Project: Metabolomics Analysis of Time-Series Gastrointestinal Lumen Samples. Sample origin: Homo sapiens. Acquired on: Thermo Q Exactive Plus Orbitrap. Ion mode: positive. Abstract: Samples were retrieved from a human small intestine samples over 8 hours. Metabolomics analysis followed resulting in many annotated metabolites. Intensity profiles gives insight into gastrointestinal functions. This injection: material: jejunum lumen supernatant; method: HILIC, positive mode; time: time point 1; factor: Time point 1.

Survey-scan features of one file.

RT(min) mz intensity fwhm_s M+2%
9.69 74.0966 2.0e7 2 -
9.71 72.0810 2.3e6 2 -
9.71 135.1100 9.1e6 3 -
9.72 118.0835 6.2e6 3 -
9.73 74.0966 2.2e7 2 -
9.74 118.0864 2.6e6 9 -
9.75 74.0967 2.3e7 2 -
9.79 74.0966 2.2e7 2 -
9.80 100.0760 6.9e6 3 -
9.80 88.0760 2.4e6 2 -
9.83 74.0966 2.3e7 6 -
9.83 158.0275 7.4e6 27 -
9.86 88.0759 2.6e6 11 -
9.91 74.0966 2.2e7 3 -
9.92 74.0966 2.3e7 3 -
9.94 214.0855 2.4e6 8 -
9.97 118.0865 2.8e6 69 -
9.98 88.0760 2.4e6 2 -
9.99 74.0967 2.3e7 2 -
10.02 74.0966 2.3e7 4 -
10.05 118.0654 2.3e6 9 -
10.06 74.0966 2.1e7 2 -
10.07 72.0810 3.5e6 2 -
10.11 74.0966 2.2e7 3 -
10.11 151.0357 3.8e6 4 14
10.12 110.0090 3.0e6 2 13
10.12 128.0196 2.5e6 2 15
10.13 110.0091 2.5e6 3 16
10.16 74.0966 2.0e7 3 -
10.19 88.0760 2.4e6 2 -
10.20 74.0966 2.1e7 1 -
10.22 74.0966 2.1e7 2 -
10.24 74.0966 2.0e7 2 -
10.26 74.0966 2.1e7 4 -
10.26 72.0810 4.0e6 3 -
10.29 72.0810 4.2e6 4 -
10.32 74.0967 1.8e7 2 -
10.34 72.0810 4.2e6 2 -
10.34 90.0916 3.0e6 4 -
10.35 74.0966 2.0e7 5 -
10.38 90.0916 3.2e6 8 -
10.40 72.0810 4.7e6 5 -
10.41 118.0654 2.2e6 7 -
10.44 74.0966 2.0e7 4 -
10.44 100.0759 7.6e6 58 -
10.44 72.0810 4.6e6 2 -
10.45 125.9866 6.8e6 3 -
10.46 167.0133 2.9e6 16 -
10.46 84.9599 8.4e6 4 -
10.47 72.0810 4.5e6 2 -
10.48 125.9866 6.7e6 14 -
10.49 113.1077 2.3e6 4 -
10.50 74.0966 2.0e7 6 -
10.50 90.0916 3.3e6 4 -
10.58 74.0966 1.7e7 3 -
10.61 74.0966 2.0e7 3 -
10.61 90.0916 3.6e6 3 -
10.64 74.0966 1.8e7 1 -
10.64 90.0916 3.3e6 2 -
10.66 72.0810 5.0e6 13 -
10.67 90.0916 3.6e6 3 -
10.67 88.0759 2.8e6 3 -
10.68 74.0966 1.9e7 2 -
10.69 90.0916 3.6e6 4 -
10.71 88.0759 2.7e6 2 -
10.72 74.0966 2.0e7 4 -
10.72 88.0759 2.7e6 4 -
10.74 90.0916 3.5e6 1 -
10.76 100.0760 6.7e6 1 -
10.77 74.0966 1.9e7 3 -
10.79 77.0387 2.2e6 37 -
10.80 90.0916 3.8e6 6 -
10.80 88.0759 2.6e6 6 -
10.81 74.0966 1.9e7 5 -
10.83 141.0007 3.1e6 100 -
10.84 90.0916 3.7e6 4 -
10.86 125.9867 2.3e6 2 -
10.89 74.0966 1.8e7 3 -
10.89 100.0760 7.0e6 2 -
10.89 72.0810 5.3e6 2 -
10.89 88.0759 2.8e6 8 -
10.92 90.0916 4.1e6 3 -
10.92 84.9599 3.1e6 4 -
10.93 74.0966 1.9e7 1 -
10.94 74.0966 2.0e7 3 -
10.96 72.0810 5.5e6 7 -
10.96 90.0917 3.5e6 3 -
10.96 88.0760 2.5e6 2 -
10.99 74.0966 2.0e7 2 -
11.01 74.0966 1.9e7 2 -
11.03 74.0966 2.0e7 2 -
11.03 84.9599 2.5e6 12 -
11.03 72.0810 5.7e6 2 -
11.05 88.0760 2.7e6 2 -
11.05 74.0966 2.0e7 2 -
11.07 72.0810 5.8e6 3 -
11.11 74.0966 1.9e7 5 -
11.12 90.0916 3.9e6 4 -
11.15 90.0916 4.5e6 7 -
11.16 74.0966 2.1e7 3 -
11.19 158.0275 9.3e6 131 -
11.19 118.0865 2.5e6 40 -
11.20 72.0810 6.0e6 8 -
11.20 88.0759 2.7e6 7 -
11.23 74.0967 2.0e7 2 -
11.25 74.0966 2.0e7 6 -
11.26 90.0916 4.2e6 3 -
11.27 88.0760 2.5e6 2 -
11.29 141.0007 3.0e6 15 -
11.33 74.0967 1.9e7 3 -
11.34 74.0966 2.0e7 6 -
11.39 74.0966 2.0e7 1 -
11.40 90.0916 4.5e6 4 -
11.40 74.0966 2.1e7 5 -
11.42 72.0810 6.0e6 4 -
11.45 72.0810 5.9e6 3 -
11.46 90.0916 4.5e6 4 -
11.46 88.0759 2.7e6 6 -
11.51 141.0007 3.0e6 82 -
11.53 74.0966 1.9e7 2 -
11.55 90.0916 4.0e6 1 -
11.57 72.0810 6.1e6 8 -
11.58 74.0966 2.0e7 7 -
11.64 88.0760 2.4e6 3 -
11.66 74.0966 1.9e7 4 -
11.66 88.0759 2.6e6 5 -
11.67 90.0916 4.7e6 15 -
11.69 74.0966 2.0e7 3 -
11.69 72.0810 6.5e6 4 -
11.71 74.0966 2.0e7 2 -
11.71 113.1076 2.7e6 3 -
11.73 72.0810 6.5e6 6 -
11.74 74.0966 2.3e7 3 -
11.76 88.0759 2.7e6 6 -
11.83 74.0966 2.3e7 11 -
11.84 72.0810 6.7e6 3 -
11.85 88.0759 2.6e6 2 -
11.87 90.0916 4.2e6 4 -
11.89 88.0759 2.6e6 3 -
11.92 88.0760 2.4e6 2 -
11.98 90.0916 4.2e6 8 -
11.99 74.0966 2.2e7 2 -
12.00 72.0810 6.5e6 8 -
12.03 88.0759 2.7e6 7 -
12.03 118.0654 2.4e6 9 -
12.08 74.0966 2.2e7 5 -
12.08 100.0759 7.6e6 37 -
12.08 72.0810 6.2e6 2 -
12.08 90.0916 3.8e6 2 -
12.09 113.1077 2.7e6 3 -
12.12 72.0810 6.3e6 3 -
12.12 74.0966 2.0e7 2 -
12.14 74.0966 2.2e7 4 -
12.14 90.0916 4.0e6 4 -
12.18 74.0966 2.4e7 4 -
12.18 90.0916 3.9e6 3 -
12.19 72.0810 6.4e6 7 -
12.19 113.1076 3.1e6 38 -
12.20 88.0759 2.8e6 7 -
12.22 90.0916 3.7e6 4 -
12.25 74.0966 2.1e7 2 -
12.29 90.0916 3.6e6 6 -
12.30 74.0966 2.1e7 3 -
12.31 74.0966 2.6e7 5 -
12.36 74.0966 2.2e7 2 -
12.38 88.0759 2.8e6 7 -
12.39 90.0916 3.3e6 6 -
12.41 118.0654 2.4e6 3 -
12.43 72.0810 6.1e6 3 -
12.45 74.0966 2.3e7 5 -
12.49 72.0810 5.7e6 3 -
12.51 72.0810 5.6e6 7 -
12.52 90.0916 2.8e6 6 -
12.53 88.0759 2.6e6 3 -
12.58 74.0966 2.3e7 4 -
12.59 88.0760 2.7e6 4 -
12.62 90.0916 2.6e6 6 -
12.63 72.0810 5.1e6 6 -
12.63 74.0966 2.2e7 3 -
12.67 88.0760 2.6e6 2 -
12.69 74.0966 2.2e7 7 -
12.73 72.0810 4.9e6 9 -
12.74 113.1076 3.0e6 52 -
12.76 74.0966 2.2e7 4 -
12.80 74.0966 2.1e7 2 -
12.81 118.0654 2.5e6 7 -
12.87 141.0008 2.7e6 11 -
12.88 72.0810 4.3e6 2 -
12.89 74.0966 2.2e7 2 -
12.92 118.0654 2.7e6 5 -
12.93 100.0759 7.8e6 51 -
12.93 88.0759 2.7e6 8 -
12.94 74.0966 1.9e7 2 -
12.94 72.0810 3.9e6 1 -
12.95 74.0966 2.0e7 3 -
12.97 72.0810 3.9e6 1 -
12.98 74.0966 1.9e7 2 -
12.98 88.0759 2.7e6 8 -
12.98 72.0810 3.8e6 1 -
12.99 74.0966 1.9e7 1 -
13.02 74.0966 1.9e7 3 -
13.04 118.0654 2.6e6 2 -
13.07 74.0966 1.9e7 2 -
13.10 158.0275 7.5e6 18 -
13.10 141.0008 2.7e6 19 -
13.11 74.0967 1.9e7 1 -
13.11 72.0811 3.4e6 1 -
13.12 74.0966 1.8e7 2 -
13.16 72.0810 3.0e6 2 -
13.16 88.0760 2.6e6 2 -
13.18 74.0966 1.8e7 1 -
13.21 74.0966 1.7e7 2 -
13.24 118.0654 2.8e6 3 -
13.26 100.0760 7.4e6 1 -
13.27 74.0966 1.8e7 5 -
13.30 74.0967 1.6e7 2 -
13.31 74.0966 1.7e7 3 -
13.32 72.0810 2.5e6 25 -
13.34 100.0760 7.6e6 2 -
13.34 118.0655 2.7e6 2 -
13.36 141.0008 2.7e6 7 -
13.37 74.0966 1.6e7 3 -
13.41 74.0966 1.5e7 4 -
13.45 141.0008 2.9e6 9 -
13.48 74.0966 1.3e7 1 -
13.48 118.0655 2.7e6 2 -
13.49 88.0760 2.6e6 1 -
13.51 100.0759 8.0e6 13 -
13.51 214.0856 2.6e6 3 -
13.52 74.0966 1.3e7 4 -
13.55 214.0856 2.3e6 3 -
13.55 88.0760 2.6e6 1 -
13.56 100.0760 7.7e6 2 -
13.59 88.0760 2.5e6 2 -
13.60 74.0966 1.2e7 2 -
13.64 74.0966 1.2e7 2 -
13.66 74.0967 1.1e7 1 -
13.68 141.0008 2.8e6 12 -
13.71 74.0967 1.0e7 1 -
13.75 74.0966 1.1e7 1 -
13.79 74.0966 1.0e7 3 -
13.83 74.0966 1.0e7 3 -
13.89 74.0966 9.4e6 5 -
13.91 141.0008 2.8e6 11 -
13.94 74.0967 9.2e6 2 -
13.95 74.0966 9.8e6 3 -
13.97 88.0760 2.5e6 2 -
13.97 118.0655 2.5e6 1 -
13.98 74.0967 8.6e6 1 -
14.01 74.0967 8.1e6 1 -
14.04 74.0967 7.9e6 1 -
14.07 74.0966 9.6e6 4 -
14.10 118.0655 3.1e6 2 -
14.12 141.0008 2.9e6 6 -
14.21 118.0656 2.7e6 2 -
14.23 74.0966 8.2e6 8 -
14.26 74.0967 7.4e6 1 -
14.30 141.0008 3.0e6 15 -
14.32 74.0966 7.9e6 4 -
14.39 74.0966 8.5e6 7 -
14.41 141.0008 2.9e6 7 -
14.48 74.0966 8.2e6 2 -
14.50 74.0967 8.3e6 1 -
14.50 141.0008 2.8e6 3 -
14.52 74.0966 9.0e6 4 -
14.54 74.0967 8.2e6 1 -
14.56 141.0008 2.6e6 2 -
14.57 74.0966 8.1e6 3 -
14.62 74.0967 7.9e6 1 -
14.63 74.0966 8.1e6 3 -
14.65 100.0760 9.2e6 1 -
14.68 74.0967 7.5e6 1 -
14.72 100.0760 9.0e6 2 -
14.74 74.0966 8.0e6 4 -
14.75 118.0655 2.7e6 2 -
14.77 74.0966 7.0e6 1 -
14.79 74.0966 7.7e6 2 -
14.81 100.0760 9.0e6 2 -
14.81 74.0966 7.2e6 2 -
14.82 100.0759 9.9e6 2 -
14.82 74.0966 7.7e6 1 -
14.83 74.0967 7.0e6 1 -
14.86 74.0967 7.2e6 1 -
14.87 141.0008 2.6e6 1 -
14.89 74.0966 7.2e6 3 -
14.90 141.0008 2.5e6 1 -
14.92 100.0760 9.4e6 6 -
14.92 118.0656 2.6e6 2 -
14.92 74.0966 6.9e6 2 -
14.94 100.0759 9.5e6 4 -
14.98 74.0966 7.1e6 2 -
14.98 141.0008 2.7e6 5 -
